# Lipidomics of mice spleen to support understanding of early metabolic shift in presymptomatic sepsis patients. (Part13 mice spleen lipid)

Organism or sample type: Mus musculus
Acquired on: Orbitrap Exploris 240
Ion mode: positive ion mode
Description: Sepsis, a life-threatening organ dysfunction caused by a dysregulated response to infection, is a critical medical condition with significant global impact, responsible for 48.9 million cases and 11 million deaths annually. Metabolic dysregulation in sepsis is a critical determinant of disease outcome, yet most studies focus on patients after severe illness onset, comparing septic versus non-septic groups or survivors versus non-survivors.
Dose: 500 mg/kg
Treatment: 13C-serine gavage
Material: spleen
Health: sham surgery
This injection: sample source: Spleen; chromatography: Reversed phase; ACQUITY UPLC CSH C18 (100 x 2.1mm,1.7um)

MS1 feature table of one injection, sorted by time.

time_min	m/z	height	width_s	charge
2.23	250.178	6.8e5	5	-
2.23	424.283	6.6e5	4	1
2.23	226.180	6.1e5	4	-
2.23	375.095	6.0e5	4	1
2.23	211.169	5.4e5	4	-
2.23	728.623	4.9e5	3	1
2.23	209.154	4.1e5	3	-
2.23	431.159	3.6e5	4	1
2.23	579.426	3.4e5	4	2
2.23	210.185	3.3e5	3	-
2.23	741.639	3.3e5	4	-
2.23	266.173	3.2e5	4	-
2.23	236.168	2.9e5	9	-
2.24	431.384	2.6e6	4	1
2.24	459.416	2.1e6	4	1
2.24	448.185	1.7e6	4	1
2.24	476.217	1.2e6	5	1
2.24	445.400	1.2e6	4	1
2.24	505.087	9.4e5	4	1
2.24	244.191	3.9e5	4	-
2.24	347.315	3.1e5	4	-
2.24	778.673	3.0e5	4	-
2.27	540.124	2.3e6	7	1
2.27	690.141	1.8e6	5	1
2.27	557.915	2.5e5	3	2
2.28	523.097	1.7e6	7	1
2.28	568.156	8.3e5	6	-
2.28	538.431	7.0e5	4	1
2.28	718.172	6.8e5	4	1
2.28	569.155	5.0e5	5	-
2.28	300.145	3.4e5	48	1
2.28	570.153	3.2e5	5	-
2.28	732.188	2.4e5	4	1
2.29	561.053	2.8e5	5	1
2.31	446.121	3.0e5	6	-
2.31	494.173	2.8e5	4	1
2.31	538.387	2.6e5	6	1
2.34	466.329	6.7e5	5	1
2.34	494.405	5.6e5	4	1
2.34	725.278	3.4e5	5	1
